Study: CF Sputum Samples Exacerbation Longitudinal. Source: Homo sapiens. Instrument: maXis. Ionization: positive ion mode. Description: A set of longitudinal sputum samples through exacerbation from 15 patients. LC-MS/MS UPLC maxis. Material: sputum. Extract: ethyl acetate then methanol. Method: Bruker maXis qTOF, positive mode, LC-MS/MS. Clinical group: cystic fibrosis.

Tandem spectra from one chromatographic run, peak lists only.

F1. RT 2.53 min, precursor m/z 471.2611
116.0768=979
129.0668=2297
186.0892=4069
187.0939=1772
191.0929=950
212.1152=993
215.1426=9999
216.1493=3361
229.1361=2070
244.0951=1007
336.8623=1163
354.1795=1106
356.0131=964
378.1400=993

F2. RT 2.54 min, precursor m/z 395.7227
116.0704=5839
129.1025=9555
205.0990=6459
223.1745=6904
263.9153=6723
292.9087=6284
322.8940=6991
327.8984=6196
330.9398=6108
344.3012=6459
347.1788=7431
347.2136=6547
356.8810=9999
385.2527=6108

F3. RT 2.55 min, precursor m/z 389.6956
110.0706=4929
133.0616=5410
149.0248=3762
199.1117=2776
215.1402=9999
227.1055=3320
281.1280=3278
307.1664=2253
312.9104=3059
331.1770=3139
338.1518=4165
351.6929=2937
354.1768=3098
355.1898=3681

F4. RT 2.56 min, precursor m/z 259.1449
132.0832=1968
142.9813=5663
146.9607=2766
150.0627=2048
159.0956=2632
170.0608=2021
171.0658=1888
184.8772=2021
200.9303=4016
216.9365=2420
234.9444=2766
236.9507=9999
247.1299=2048
251.1160=2261

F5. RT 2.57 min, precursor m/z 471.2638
186.0896=4484
215.1408=9999
216.1399=4419
217.0801=2358
256.1330=2624
315.1132=2724
321.1639=2925
344.0944=2358
352.8994=2358
369.2046=2292
393.8312=2292
401.3431=2192
436.8502=3156
449.2663=2491

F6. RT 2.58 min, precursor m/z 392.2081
129.1048=4428
133.0632=7192
149.0250=4523
215.1378=9999
234.1108=6904
249.0954=5903
253.1472=6049
259.1712=4665
263.1141=4665
281.1268=4379
338.1463=8188
354.1829=5668
355.1925=5903
356.1580=5952

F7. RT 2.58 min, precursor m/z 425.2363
93.0753=6664
129.1066=9999
185.0450=6572
189.0926=9442
253.1480=6850
295.6809=7406
304.0310=7035
331.3455=6664
334.9016=7778
341.1926=9442
349.6654=7314
353.1612=7499
408.2019=6664
419.7664=8056

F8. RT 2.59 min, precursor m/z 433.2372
143.1208=5766
145.1002=5580
156.1200=4907
166.0548=9999
201.0871=6869
201.1281=6440
215.1404=7114
265.1217=7421
293.1212=5458
322.9012=5766
327.6895=4846
346.8540=5151
359.0273=4968
382.1358=4846

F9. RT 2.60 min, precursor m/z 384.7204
102.0563=2140
110.0769=2771
129.1036=9999
155.0859=9496
173.0937=2627
182.0838=2771
183.1492=2140
211.1431=2968
226.1583=2302
244.1700=3830
260.2015=2230
325.1900=7699
341.1866=3022
358.2124=2374

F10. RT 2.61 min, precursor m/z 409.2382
110.0713=6078
112.0912=3725
129.1030=5737
147.1127=4755
226.1563=5341
227.1051=4069
244.1695=3921
323.2068=5488
325.8331=4069
345.1917=4902
350.8685=4216
352.8780=4558
366.9137=3823
370.8855=9999

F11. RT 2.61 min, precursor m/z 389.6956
102.0567=5825
149.0244=9999
159.0781=5620
167.0292=4638
187.0763=4846
189.0816=4897
227.1132=4536
231.1046=4846
235.1192=6288
258.1115=5410
284.2003=4897
316.1550=4382
320.9123=6235
371.8907=5410

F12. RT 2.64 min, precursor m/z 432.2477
101.0704=4167
129.1068=9008
136.0760=4648
141.1040=4231
183.1179=3879
187.1122=3750
199.1116=5737
227.1044=9999
228.1086=3332
228.1349=5449
229.1228=3430
229.1571=3620
244.1349=4101
341.1744=3493

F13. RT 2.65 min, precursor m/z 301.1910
120.0853=5605
129.1044=9999
130.0940=2524
147.1151=5375
183.1237=2885
194.9111=2491
200.1507=3181
213.0859=3901
215.8865=2851
227.1162=2917
231.9325=2491
253.1796=2558
272.1427=4294
283.0741=2491

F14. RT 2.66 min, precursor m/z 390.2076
110.0699=4978
119.0525=6235
120.0796=4458
129.0662=4113
136.0780=8095
149.0242=9999
193.0986=4545
201.1259=4719
219.1346=6103
282.7528=3808
303.3512=4199
310.1025=4284
312.9151=5195
321.1755=4502

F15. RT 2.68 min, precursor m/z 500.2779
129.1027=9999
155.0860=2076
183.1171=2124
195.1147=2411
197.1301=1909
216.0843=2124
222.1273=2314
240.1375=6254
243.1388=3986
250.1236=2101
286.1480=2052
325.1653=2267
351.1769=5156
369.1853=7734

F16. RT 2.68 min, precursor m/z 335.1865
102.0555=4360
110.0690=4760
120.0674=8759
129.1048=7841
147.1141=6000
237.1001=4121
252.8219=5322
261.9307=3479
264.1020=7958
281.1282=9999
294.9026=3401
296.9250=4279
305.1842=3401
320.1400=8920

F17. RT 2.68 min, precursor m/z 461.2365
129.1016=9999
147.0783=6000
173.0962=4389
191.1259=4443
201.0888=9945
229.1195=5497
233.1187=5224
333.1883=4221
363.1773=4333
370.7243=4333
391.1934=4665
405.2118=5331
419.2039=5053
434.2310=7724

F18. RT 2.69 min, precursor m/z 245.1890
96.0849=7441
101.9504=7802
102.0566=9023
111.0318=7680
122.0746=9145
123.0948=8168
129.1064=7680
130.0983=8900
148.0871=8900
162.0082=9633
173.9489=9999
183.0120=8046
191.1479=8290
194.9111=8168

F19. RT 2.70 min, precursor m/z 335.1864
120.0686=6479
129.1053=7231
136.0810=5976
162.0148=5659
181.0688=6288
215.9819=5283
255.1086=5092
263.1161=5283
264.0990=5722
276.8969=7294
281.1302=7358
294.9078=9999
303.6910=5092
333.1084=7167

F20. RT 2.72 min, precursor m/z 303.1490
110.0747=3635
112.0879=2822
123.0514=2915
129.1022=5107
130.0440=2383
136.0776=9999
155.0947=2319
156.0802=3606
201.0801=2319
228.8911=2319
259.1135=2602
260.9156=4074
262.1594=2695
263.9106=5234

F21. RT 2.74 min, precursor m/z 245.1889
103.0548=2939
107.0535=3376
120.0810=9999
129.1036=4035
130.0849=5219
152.9501=2807
162.9388=2983
167.0935=2632
209.0539=2719
214.1228=2632
216.0551=2983
221.9216=2676
226.9873=2719
239.9278=3816

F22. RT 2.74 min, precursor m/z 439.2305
110.0709=2571
129.1033=2220
141.1029=2132
143.1199=5981
169.0994=2971
171.1142=2483
215.1420=6679
227.1072=2378
240.1383=2412
354.1780=9999
354.6730=2551
356.1476=2325
356.2122=2203
396.7315=2115

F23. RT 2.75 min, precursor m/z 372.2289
110.0729=3357
129.1033=9999
141.0659=2685
147.1175=3889
158.0924=3610
183.1160=2639
185.1338=2707
200.1412=6503
229.1187=2361
237.1160=3379
265.1187=2546
269.1608=2754
299.9037=2568
308.1782=2593

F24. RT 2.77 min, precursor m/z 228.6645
127.0812=3269
129.1056=9999
136.0768=3122
145.9347=3755
153.0222=3901
158.9978=3513
166.9366=4096
173.0885=3513
173.9332=6342
174.9399=3073
182.9408=3220
186.9646=3999
200.9503=3220
210.1661=5756

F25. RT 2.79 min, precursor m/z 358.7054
102.0558=4575
118.0878=5141
120.0818=5849
129.1033=7123
196.0965=4716
197.1307=4292
215.1431=5991
239.0778=3725
279.0470=3584
286.1743=9999
314.0930=3584
329.1285=3725
354.2204=3679
357.1932=5048

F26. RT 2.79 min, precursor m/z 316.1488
110.0719=9335
115.0862=4301
120.0832=5771
129.1058=9999
159.1197=3640
173.1309=4191
195.0866=3125
221.1070=3161
246.1797=3344
246.7796=3676
287.0765=4191
290.0885=3271
296.9201=4411
308.0974=8529

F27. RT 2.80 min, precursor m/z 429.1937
120.0823=6464
129.1061=3454
130.0908=3574
157.1037=4016
166.0858=9315
186.0887=3693
201.1268=3977
215.1432=9999
235.0789=3654
245.1316=5380
294.9039=3332
312.9137=5141
334.8578=3613
344.2569=3535

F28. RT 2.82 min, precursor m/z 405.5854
110.0702=2839
118.0891=2373
120.0814=2479
129.1038=9999
185.0639=2076
187.1116=5615
188.0731=2309
209.0568=1991
212.1398=2373
217.1270=2330
222.1232=3347
240.1321=2246
371.2240=2287
386.1836=6586

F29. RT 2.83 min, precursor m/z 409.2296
118.0867=2018
127.0888=1965
129.1033=4677
136.0781=2661
143.1203=2018
145.0989=9999
159.0949=2069
165.0583=1878
173.0968=5322
182.0872=1878
286.1505=2695
294.1541=1999
321.0957=1982
365.1452=2296

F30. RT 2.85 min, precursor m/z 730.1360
155.0842=6298
158.1059=2885
244.1336=9999
331.1643=3779
424.2226=3088
504.0831=2885
504.5882=3088
520.5923=2885
560.2864=3698
570.7029=2885
573.6258=2927
623.0610=2927
650.8046=3130
662.8365=3332

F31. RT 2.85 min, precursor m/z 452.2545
110.0727=1356
129.1034=1255
136.0765=9999
137.0801=1559
156.0777=1413
173.1295=6303
201.1242=5322
202.1280=1876
203.1044=2756
236.0947=3203
253.1217=9149
254.1225=1616
444.1934=1284
450.2117=1500

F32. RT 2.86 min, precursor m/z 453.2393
110.0728=1352
115.0883=1163
120.0809=930
136.0772=9999
137.0782=1152
159.0921=1131
173.1325=7904
201.1279=2178
249.1582=1152
253.1219=2800
255.1023=825
340.1640=898
341.2356=1479
391.9574=793

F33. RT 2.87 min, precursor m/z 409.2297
110.0734=9530
145.1078=5131
147.1158=5732
173.0934=7265
229.1534=9999
237.0634=6064
256.1292=6064
259.0719=5932
297.1063=7734
297.2161=5200
322.9012=8534
352.8778=7865
370.8799=5331
388.8921=6264

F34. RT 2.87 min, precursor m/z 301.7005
110.0728=6401
120.0802=8476
129.1028=9999
142.1252=5366
154.0604=4938
157.1354=6098
200.1218=4145
223.9928=4145
227.8861=5000
230.9019=4145
253.1828=4389
263.1657=4450
269.1408=4328
280.1785=4328

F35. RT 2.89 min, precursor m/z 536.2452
104.0544=8461
115.0862=3198
120.0818=4292
127.0879=4655
129.1032=7529
136.0763=3359
173.0944=3684
215.1427=3156
217.0865=3442
233.1122=9999
247.0781=3642
283.1076=3076
377.2439=2956
449.1567=3037

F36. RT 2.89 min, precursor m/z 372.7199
128.1084=1510
129.1032=5595
130.1053=1990
136.0800=1882
173.1299=9999
174.1328=1510
185.0577=2131
186.1250=1830
198.9585=1705
229.1557=3606
229.1784=2397
240.1397=3960
289.1198=1811
315.1610=1936

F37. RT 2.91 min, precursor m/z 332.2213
110.0731=3718
120.0812=2719
129.1030=9999
136.0792=3281
187.1490=2593
195.1555=5248
197.1300=4311
206.1320=2344
222.0906=2406
239.1212=5468
260.2013=2531
299.8973=3469
322.1612=3313
323.1972=2281

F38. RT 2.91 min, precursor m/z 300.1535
110.0700=4177
120.0807=9555
129.1036=4978
130.0645=4267
136.0753=9999
147.1136=3332
163.9748=3510
185.1668=4489
197.1039=7421
214.1318=3911
216.0697=3379
226.1266=5156
248.9521=3601
257.0928=4089

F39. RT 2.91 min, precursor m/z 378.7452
120.0834=4799
129.1026=6757
136.0781=6533
185.0931=5912
226.1220=9999
229.1646=5112
230.1157=4621
241.1347=5112
258.1572=4533
271.1542=5688
297.1651=4577
312.9137=5331
314.1916=6000
371.2331=6889

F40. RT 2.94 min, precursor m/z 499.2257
129.1040=1847
136.0772=1719
143.1187=1828
155.0841=2724
185.0937=1902
187.1055=1426
189.0882=1609
279.1365=9999
300.1638=1389
336.1540=1609
342.1921=1627
348.3939=1407
376.1238=1499
399.2447=1847

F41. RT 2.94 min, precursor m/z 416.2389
102.0566=5624
129.1002=9999
136.0778=7363
171.1163=5834
174.0618=6113
229.1279=8749
257.1216=6596
276.1192=5414
285.1640=6181
302.8939=5834
312.7401=5693
344.8369=5761
354.8724=5761
414.2777=6738

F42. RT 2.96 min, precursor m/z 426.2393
199.0730=6303
199.1805=9999
215.1428=4565
227.1785=7392
234.1339=4619
272.0797=4294
279.2698=4729
312.1948=5380
314.1918=5595
324.1935=4729
349.0777=4782
350.6710=4294
372.1626=4401
419.1835=4782

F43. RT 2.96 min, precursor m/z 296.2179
104.0548=8319
120.0916=5546
128.1063=7953
143.1187=9999
152.9631=5327
171.0163=5473
190.0818=5912
227.1432=5912
229.9081=5253
230.1042=5327
238.1735=5473
243.9117=5546
269.9227=5253
277.1089=8246

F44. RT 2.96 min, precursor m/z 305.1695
110.0755=3103
113.0732=1910
120.0806=3156
129.1024=9999
173.1309=4243
205.1047=2732
210.0940=1910
231.9404=1963
233.0510=1990
244.9209=2890
255.1468=2042
263.9036=2519
280.9419=2042
288.1157=2042

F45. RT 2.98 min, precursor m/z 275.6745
110.0714=7065
120.0825=9999
134.9448=8808
138.0688=4128
166.0652=4594
166.0892=3786
180.9458=4892
194.9118=5019
195.0806=3447
207.1276=6127
209.1086=4213
227.1117=4553
230.9298=7997
235.1230=9916

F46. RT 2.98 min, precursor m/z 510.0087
120.0840=6410
129.1046=5693
173.1021=3684
185.1397=3396
195.1529=3733
201.1272=5356
215.1423=9999
251.1605=7416
260.1660=4497
263.1397=4211
326.2118=3444
427.1914=5073
439.1468=3493
456.7766=3972

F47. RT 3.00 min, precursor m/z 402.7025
103.0523=7118
110.0739=6352
120.0818=8881
143.1184=5117
166.0855=9999
171.1126=5468
215.1340=5000
233.1166=6293
237.1308=4941
267.1128=6528
302.3780=5410
328.0426=4824
343.1942=5410
343.6516=4707

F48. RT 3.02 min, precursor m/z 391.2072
104.0529=1865
110.0726=1280
121.0827=1202
127.0881=9999
128.0901=1673
129.1012=1135
132.1049=1697
136.0774=1304
143.1200=2697
149.0254=3618
175.0919=5146
189.1251=2866
230.9322=1258
309.1124=1135

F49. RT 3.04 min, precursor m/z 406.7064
113.0753=4199
116.0729=4904
129.1049=5849
132.1028=4716
136.0755=9999
173.0959=5092
197.1278=6132
215.1413=4904
235.1243=8866
264.9038=4953
281.1421=4433
301.1323=4387
323.2159=4245
324.6952=4763

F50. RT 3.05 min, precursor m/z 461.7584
136.0765=9999
145.0513=5331
150.0585=6572
159.0806=5859
201.1265=5429
215.1453=7714
229.1185=6474
243.1337=4619
299.7053=7524
314.6726=4951
323.1904=4714
357.2156=5288
371.2175=5571
461.7554=4904

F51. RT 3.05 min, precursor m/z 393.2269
102.0544=1822
120.0822=2198
124.0894=1595
127.0870=2734
128.1076=9999
129.1026=4746
132.1016=1756
136.0769=5322
149.0240=3110
150.0261=1703
217.0860=1434
229.1570=3886
230.1423=2641
309.1815=1703

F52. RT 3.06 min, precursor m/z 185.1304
88.9535=3884
101.9533=4267
106.9659=6498
117.9324=3884
124.9744=7900
133.9806=7197
134.9485=5034
135.9769=3884
140.9626=4714
142.9853=9999
152.9557=5605
154.9559=4394
158.9702=4968
163.9621=4140

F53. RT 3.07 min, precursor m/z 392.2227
110.0724=2206
120.0836=3383
124.0888=5117
129.1042=4816
130.0872=2269
136.0771=7260
149.0238=4689
157.1362=3276
175.0900=2998
183.1468=2612
209.1000=3684
229.1580=9999
230.1616=2269
342.1112=2549

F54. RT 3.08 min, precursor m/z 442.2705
110.0719=5507
120.0811=3640
129.1033=4492
143.0854=2820
159.0926=3606
187.1490=4492
201.1272=3049
215.1035=3049
215.1407=9999
227.1122=3247
235.1141=2754
254.0417=2590
270.1855=3508
275.1259=2524

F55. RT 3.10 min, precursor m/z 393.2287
114.0915=1858
118.0881=1160
128.1078=9189
129.1042=1315
149.0268=4023
201.1281=1376
215.1384=1191
229.1592=2043
230.1395=1529
231.1736=4445
234.1399=1171
273.1848=9999
309.1817=3120
357.2053=1201

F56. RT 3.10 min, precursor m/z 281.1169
91.0588=1767
107.0489=1946
112.0891=2214
120.0820=9999
121.0863=2954
136.0768=1878
160.9864=1991
186.0969=2058
186.9286=1722
197.1098=1969
230.0831=2505
233.9208=1991
244.1200=1789
250.0974=1969

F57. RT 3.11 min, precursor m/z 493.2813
110.0716=3921
120.0830=4460
129.1054=4855
156.0782=9999
197.1296=3596
201.1322=3813
215.1397=5141
217.1342=3344
266.1554=3562
306.2455=2986
312.1878=2805
368.7114=2842
419.1428=2734
455.1490=3488

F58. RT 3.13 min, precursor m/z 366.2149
118.0881=4638
120.0843=9052
129.1033=9999
133.1076=3513
159.0945=6576
173.1309=9638
181.1162=3242
197.1039=4233
217.1211=4685
257.9327=3379
266.1398=3242
290.1138=3784
298.1614=3154
333.2501=4819

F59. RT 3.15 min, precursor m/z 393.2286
110.0725=3032
114.0914=5322
129.1052=3613
136.0769=9999
149.0273=3225
168.9509=2451
181.0626=2968
210.0161=2710
223.1566=2871
225.0574=2517
250.1193=2549
309.1745=4226
310.9144=2839
313.1908=2517

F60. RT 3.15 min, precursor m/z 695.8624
244.0965=4655
357.1909=4069
439.7334=4069
471.2577=4069
493.2837=3676
514.2715=6567
539.7784=3823
574.3466=3725
582.0120=3530
587.9373=4069
593.2769=3628
651.8051=3381
676.3754=3283
695.8647=9999
